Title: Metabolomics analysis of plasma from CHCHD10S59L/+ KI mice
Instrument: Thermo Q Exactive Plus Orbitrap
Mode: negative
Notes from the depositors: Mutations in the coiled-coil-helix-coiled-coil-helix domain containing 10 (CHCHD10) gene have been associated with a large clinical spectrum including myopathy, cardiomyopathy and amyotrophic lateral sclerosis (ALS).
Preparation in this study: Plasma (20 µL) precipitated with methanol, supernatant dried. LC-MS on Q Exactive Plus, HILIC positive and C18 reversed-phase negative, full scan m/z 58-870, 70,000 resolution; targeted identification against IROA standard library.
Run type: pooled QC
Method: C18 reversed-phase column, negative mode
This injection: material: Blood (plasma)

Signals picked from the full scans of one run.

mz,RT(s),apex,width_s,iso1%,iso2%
339.898,54,3.1e5,1,-,-
219.866,54,3.0e5,4,-,-
288.817,54,2.6e5,1,-,-
211.970,54,2.5e5,1,-,-
369.011,54,2.4e5,2,-,-
286.820,54,2.3e5,2,-,-
244.835,54,2.0e5,2,-,-
191.985,54,1.9e5,2,-,-
234.869,54,1.9e5,1,-,-
306.835,54,1.9e5,1,-,-
256.895,54,4.3e5,2,-,-
112.895,54,4.2e5,3,-,-
221.863,54,3.4e5,3,-,-
152.883,54,3.4e5,2,-,-
166.860,54,2.7e5,2,-,-
168.857,54,2.7e5,2,-,-
138.914,54,2.3e5,2,-,-
294.070,54,2.1e5,1,-,-
261.026,54,2.0e5,4,-,-
269.055,54,1.9e5,2,-,-
255.060,55,6.9e5,4,-,-
150.886,55,3.8e5,2,-,-
271.034,55,3.7e5,2,-,-
349.995,55,3.4e5,2,-,-
213.017,55,2.3e5,2,-,-
305.969,55,2.0e5,2,-,-
197.733,55,1.8e5,5,-,-
201.034,55,8.7e5,3,-,-
262.987,55,4.8e5,2,-,-
197.022,55,8.8e5,11,-,-
234.081,55,6.4e5,4,-,-
258.983,55,5.0e5,1,-,-
260.980,55,4.6e5,2,-,-
278.055,55,2.6e5,2,-,-
199.019,56,3.2e5,9,-,-
200.041,56,1.8e5,3,-,-
181.842,56,1.6e5,3,-,-
285.990,56,7.0e5,5,-,-
295.007,56,6.0e5,3,-,-
290.998,56,1.8e5,3,-,-
377.086,57,1.1e6,2,15,34
171.077,57,1.0e6,2,-,-
357.009,57,5.7e5,1,-,-
339.932,57,5.5e5,2,-,-
375.909,57,5.5e5,2,-,-
469.098,57,5.3e5,1,-,-
372.983,57,5.2e5,2,-,-
247.094,57,4.9e5,3,-,-
273.026,57,4.4e5,2,-,-
289.000,57,4.4e5,2,-,-
448.978,57,4.0e5,1,-,-
275.023,57,2.5e5,2,-,-
470.959,57,2.2e5,2,-,-
475.106,57,2.1e5,1,-,-
379.904,57,2.1e5,1,-,-
297.005,57,1.7e5,1,-,-
453.125,57,1.0e6,1,14,-
433.004,57,8.1e5,1,-,-
216.064,57,7.2e5,2,-,-
314.906,57,6.3e5,1,-,-
377.906,57,5.5e5,2,-,-
431.143,57,5.4e5,1,-,-
178.884,57,4.6e5,1,-,-
310.982,57,4.5e5,2,-,-
240.099,57,4.0e5,3,-,-
308.099,57,3.8e5,3,-,-
385.137,57,3.4e5,3,-,-
330.880,57,3.4e5,1,-,-
333.004,57,3.2e5,2,-,-
341.929,57,3.2e5,2,-,-
390.734,57,2.4e5,1,-,-
454.985,57,2.0e5,2,-,-
381.812,57,1.9e5,1,-,-
143.081,57,1.8e5,5,-,-
344.937,57,1.6e5,2,-,-
342.941,57,1.6e5,3,-,-
122.975,57,5.7e5,2,-,-
261.805,57,4.8e5,2,-,-
333.060,57,3.9e5,2,-,-
176.019,57,2.4e5,1,-,-
225.828,57,2.1e5,5,-,-
225.049,57,2.1e5,5,-,-
326.956,57,1.6e5,1,-,-
112.936,57,1.6e5,1,-,-
118.898,57,2.3e5,3,-,-
195.883,58,1.7e5,7,-,-
154.868,58,5.9e5,11,-,-
102.018,58,5.3e5,5,-,-
253.784,58,1.6e5,6,-,-
197.881,58,1.9e5,6,-,-
138.889,59,7.7e5,10,-,-
173.842,59,3.8e5,6,-,-
110.984,59,1.6e5,2,-,-
156.865,59,3.7e5,11,-,-
249.789,59,1.9e5,6,-,-
251.787,59,2.5e5,9,-,-
210.808,59,2.3e5,6,-,-
138.895,59,2.0e5,6,-,-
213.802,59,2.5e5,5,-,-
161.856,59,1.6e5,11,-,-
175.839,60,3.4e5,9,-,-
211.001,60,1.6e5,7,-,-
134.852,60,1.6e5,6,-,-
176.836,60,9.2e5,10,-,-
170.847,60,2.0e5,7,-,-
206.788,60,2.0e5,8,-,-
211.805,60,8.9e5,6,-,-
283.710,60,4.1e5,6,-,-
204.791,60,1.6e5,5,-,-
237.765,61,4.7e5,8,-,-
247.750,61,2.9e5,6,-,-
289.703,61,3.9e5,5,-,-
211.830,61,2.7e5,10,-,-
287.705,61,9.9e5,5,-,-
124.990,61,6.1e5,3,-,-
165.843,61,3.4e5,10,-,-
160.837,61,2.1e5,3,-,-
276.914,61,2.1e5,5,-,-
151.873,61,2.6e5,11,-,-
244.756,61,2.1e5,6,-,-
152.871,62,2.8e5,7,-,-
80.973,62,2.3e5,8,-,-
169.833,62,1.7e5,4,-,-
242.758,62,3.1e5,8,-,-
278.911,62,2.3e5,4,-,-
159.844,62,1.9e5,11,-,-
179.841,62,8.5e5,8,-,-
245.043,62,2.0e5,9,-,-
197.881,62,1.8e5,5,-,-
159.859,63,8.8e5,6,-,-
125.872,63,6.6e5,6,-,-
127.869,63,5.1e5,5,-,-
418.682,63,1.9e5,3,-,-
163.846,63,1.0e6,11,-,-
119.034,63,9.1e5,9,-,-
190.972,63,2.3e5,5,-,-
144.922,63,4.1e5,4,-,-
115.003,63,4.0e5,6,-,-
302.710,63,1.6e5,3,-,-
146.081,64,4.3e5,3,-,-
259.876,64,2.5e5,5,-,-
301.728,64,2.3e5,3,-,-
438.574,64,2.3e5,2,-,-
318.705,64,2.1e5,5,-,-
293.742,64,1.7e5,5,-,-
124.890,64,5.3e5,7,-,-
203.844,64,3.4e5,10,-,-
146.866,64,2.8e5,8,-,-
305.918,64,1.8e5,5,-,-
299.029,64,1.6e5,6,-,-
177.844,64,8.1e5,9,-,-
434.580,64,6.9e5,2,-,-
173.056,64,6.2e5,5,-,-
432.583,64,5.5e5,2,-,-
436.577,64,5.5e5,2,-,-
257.879,64,3.6e5,5,-,-
478.530,64,3.2e5,2,-,-
156.895,64,3.1e5,6,-,-
189.870,64,3.0e5,6,-,-
221.902,64,3.0e5,3,-,-
181.838,64,3.0e5,8,-,-
168.831,64,2.9e5,7,-,-
476.532,64,2.7e5,2,-,-
161.841,64,2.7e5,12,-,-
480.527,64,2.7e5,1,-,-
343.681,64,2.7e5,3,-,-
303.921,64,2.5e5,3,-,-
314.736,64,2.4e5,3,-,-
413.650,64,2.4e5,2,-,-
430.586,64,2.3e5,2,-,-
144.869,64,2.3e5,4,-,-
316.707,64,2.1e5,7,-,-
482.524,64,2.0e5,2,-,-
411.653,64,1.9e5,2,-,-
227.894,64,1.6e5,2,-,-
161.849,64,1.0e6,11,-,-
152.995,64,7.3e5,6,-,-
166.834,64,6.7e5,6,-,-
187.873,64,5.3e5,3,-,-
349.961,64,5.3e5,5,-,-
217.083,64,4.5e5,4,-,-
341.684,64,4.3e5,3,-,-
283.055,64,3.6e5,6,-,-
241.793,64,3.2e5,3,-,-
225.897,64,2.8e5,2,-,-
219.862,64,2.5e5,6,-,-
339.686,64,2.5e5,2,-,-
243.790,64,2.4e5,3,-,-
146.045,64,2.4e5,4,-,-
304.707,64,2.3e5,3,-,-
141.867,64,2.3e5,5,-,-
312.739,64,2.2e5,3,-,-
306.704,64,1.9e5,3,-,-
420.679,64,1.8e5,3,-,-
154.898,65,5.0e5,7,-,-
187.108,65,2.1e5,3,-,-
196.842,65,1.8e5,1,-,-
222.829,65,3.5e5,2,-,-
504.837,65,2.5e5,1,-,-
506.834,65,2.0e5,1,-,-
271.034,65,1.6e5,2,-,-
401.954,65,8.6e5,2,-,-
321.966,65,8.0e5,2,-,-
451.926,65,4.9e5,2,-,-
255.060,65,4.8e5,3,-,-
453.923,65,4.6e5,2,-,-
224.827,65,4.0e5,2,-,-
403.951,65,3.7e5,2,-,-
437.931,65,3.1e5,1,-,-
417.928,65,3.0e5,2,-,-
335.048,65,2.8e5,2,-,-
473.865,65,1.7e5,1,-,-
288.998,65,1.7e5,1,-,-
329.030,66,3.3e5,2,-,-
724.975,66,3.1e5,2,-,-
323.964,66,2.8e5,2,-,-
411.043,66,2.7e5,2,-,-
131.045,66,2.7e5,4,-,-
575.146,66,2.3e5,1,-,-
471.868,66,1.6e5,2,-,-
379.972,66,1.1e6,4,13,38
443.921,66,7.4e5,4,-,-
674.040,66,5.9e5,5,-,-
659.071,66,4.4e5,5,-,-
140.985,66,2.5e5,8,-,-
186.113,66,1.7e5,5,-,-
262.077,66,5.3e5,10,-,-
547.151,66,4.2e5,3,-,-
607.161,66,3.7e5,8,-,-
412.991,66,3.4e5,4,-,-
353.010,66,3.3e5,5,-,-
627.138,66,2.6e5,3,-,-
710.981,66,1.8e5,2,-,-
175.072,67,3.6e5,3,-,-
88.039,67,3.6e5,2,-,-
607.133,67,3.3e5,6,-,-
692.006,67,2.5e5,3,-,-
157.061,67,2.2e5,2,-,-
643.112,67,2.1e5,2,-,-
174.040,67,2.0e5,2,-,-
623.132,67,3.0e5,4,-,-
138.889,67,5.7e5,4,-,-
333.004,67,4.8e5,4,-,-
521.103,67,2.8e5,3,-,-
444.922,67,2.5e5,2,-,-
343.826,67,1.8e5,2,-,-
124.990,67,9.3e5,8,-,-
290.950,67,8.0e5,5,-,-
180.841,67,2.3e5,3,-,-
147.029,67,1.6e5,2,-,-
415.067,68,7.5e5,6,-,-
622.133,68,6.7e5,4,-,-
231.045,68,4.8e5,3,-,-
192.023,68,2.8e5,4,-,-
553.165,68,2.4e5,5,-,-
581.089,68,2.2e5,4,-,-
271.004,68,1.6e5,2,-,-
184.985,68,1.1e6,7,-,-
687.002,68,4.9e5,9,-,-
88.039,68,4.7e5,1,-,-
341.002,68,2.7e5,3,-,-
290.690,68,2.0e5,3,-,-
426.986,68,4.4e5,3,-,-
118.926,68,3.2e5,11,-,-
630.993,68,3.0e5,2,-,-
786.975,68,2.7e5,4,-,-
642.094,68,2.7e5,3,-,-
171.077,68,2.5e5,3,-,-
67.274,68,1.7e5,5,-,-
416.099,68,1.7e5,3,-,-
219.014,69,2.8e5,5,-,-
685.004,69,2.5e5,4,-,-
114.054,69,1.9e5,2,-,-
122.975,69,5.3e5,5,-,-
360.999,69,3.9e5,3,-,-
173.008,69,2.9e5,5,-,-
291.477,69,2.3e5,3,-,-
145.923,69,1.9e5,3,-,-
100.925,69,1.8e5,5,-,-
189.087,69,1.6e5,4,-,-
126.904,69,4.4e5,3,-,-
259.950,69,3.7e5,5,-,-
111.008,69,2.8e5,6,-,-
344.164,69,2.4e5,2,-,-
88.039,70,6.1e5,2,-,-
373.009,70,2.8e5,3,-,-
180.981,70,2.4e5,3,-,-
446.089,70,1.8e5,1,-,-
153.997,70,2.6e5,6,-,-
185.948,70,2.4e5,2,-,-
58.003,70,2.6e5,3,-,-
86.023,70,2.4e5,3,-,-
209.030,71,5.9e5,7,-,-
87.030,71,1.9e5,3,-,-
393.013,71,1.0e6,17,-,-
111.019,71,5.9e5,4,-,-
138.970,71,4.6e5,6,-,-
632.092,71,3.9e5,9,-,-
207.014,71,3.9e5,5,-,-
161.008,71,3.7e5,4,-,-
243.062,71,3.1e5,3,-,-
291.731,71,3.1e5,6,-,-
131.034,71,2.9e5,5,-,-
99.007,71,2.9e5,5,-,-
390.065,71,2.8e5,6,-,-
96.959,71,9.7e5,8,-,-
103.002,71,4.6e5,5,-,-
163.024,71,3.8e5,3,-,-
118.997,71,3.5e5,5,-,-
88.037,71,2.8e5,2,-,-
135.029,71,2.7e5,3,-,-
78.971,71,2.2e5,7,-,-
226.976,71,2.8e5,10,-,-
165.040,72,8.8e5,10,-,-
104.927,72,7.5e5,18,-,-
290.690,72,3.3e5,3,-,-
94.980,72,2.6e5,6,-,-
116.034,72,5.7e5,5,-,-
86.022,72,2.9e5,2,-,-
177.040,72,2.5e5,6,-,-
386.034,72,1.1e6,9,-,-
646.087,72,3.9e5,5,-,-
168.980,72,3.2e5,4,-,-
179.019,72,2.4e5,5,-,-
113.023,72,3.7e5,7,-,-
640.097,73,7.9e5,21,-,-
233.030,73,3.7e5,6,-,-
145.097,73,2.9e5,7,-,-
635.094,73,4.0e5,8,-,-
418.963,73,3.7e5,7,-,-
96.968,74,1.1e6,5,-,-
72.992,74,4.4e5,5,-,-
60.595,74,3.5e5,4,-,-
58.004,74,2.9e5,9,-,-
88.039,74,8.0e5,4,-,-
71.012,74,7.1e5,5,-,-
244.968,74,5.8e5,3,-,-
445.581,74,4.9e5,4,-,-
86.022,74,3.6e5,6,-,-
204.950,74,3.2e5,2,-,-
114.054,74,3.1e5,5,-,-
186.045,74,8.7e5,4,-,-
221.030,74,3.1e5,6,-,-
72.896,74,2.0e5,16,-,-
285.074,75,3.6e5,4,-,-
144.959,75,2.8e5,2,-,-
291.731,75,2.9e5,6,-,-
89.001,76,5.3e5,5,-,-
495.093,76,5.1e5,4,-,-
291.477,76,4.5e5,4,-,-
622.134,76,3.9e5,2,-,-
117.918,76,3.6e5,2,-,-
416.963,76,3.5e5,3,-,-
459.067,76,5.9e5,11,-,-
274.077,76,4.9e5,7,-,-
145.097,76,3.4e5,4,-,-
131.034,76,2.8e5,3,-,-
137.891,76,4.3e5,3,-,-
173.056,76,3.0e5,7,-,-
89.046,76,4.7e5,2,-,-
290.691,77,4.7e5,3,-,-
58.004,77,3.3e5,11,-,-
78.971,77,2.0e5,2,-,-
103.919,77,1.1e6,15,-,-
300.006,77,9.0e5,21,-,-
132.029,77,3.2e5,4,-,-
187.072,77,7.3e5,7,-,-
157.097,77,7.3e5,14,-,-
291.223,77,5.7e5,4,-,-
674.042,77,3.6e5,3,-,-
190.035,78,3.2e5,5,-,-
691.004,78,2.3e5,2,-,-
59.011,78,3.8e5,13,-,-
59.012,78,3.7e5,6,-,-
87.031,78,2.5e5,6,-,-
285.074,78,4.6e5,2,-,-
291.476,78,3.6e5,7,-,-
687.003,79,3.6e5,3,-,-
203.103,79,8.7e5,11,-,-
248.097,79,5.0e5,13,-,-
168.024,79,3.5e5,4,-,-
143.034,79,2.7e5,11,-,-
183.016,79,1.8e5,3,-,-
86.023,80,4.2e5,8,-,-
98.948,80,3.9e5,5,-,-
632.092,80,4.2e5,10,-,-
266.946,80,3.9e5,5,-,-
174.040,81,1.1e6,5,-,-
274.076,81,4.4e5,7,-,-
132.029,81,2.7e5,5,-,-
157.061,81,1.9e5,3,-,-
608.091,81,3.4e5,4,-,-
635.094,82,5.1e5,7,-,-
416.963,82,3.5e5,8,-,-
290.691,82,3.3e5,6,-,-
417.964,82,2.9e5,2,-,-
125.023,82,2.4e5,2,-,-
113.925,82,7.0e5,13,-,-
579.084,82,4.5e5,10,-,-
607.133,82,2.8e5,2,-,-
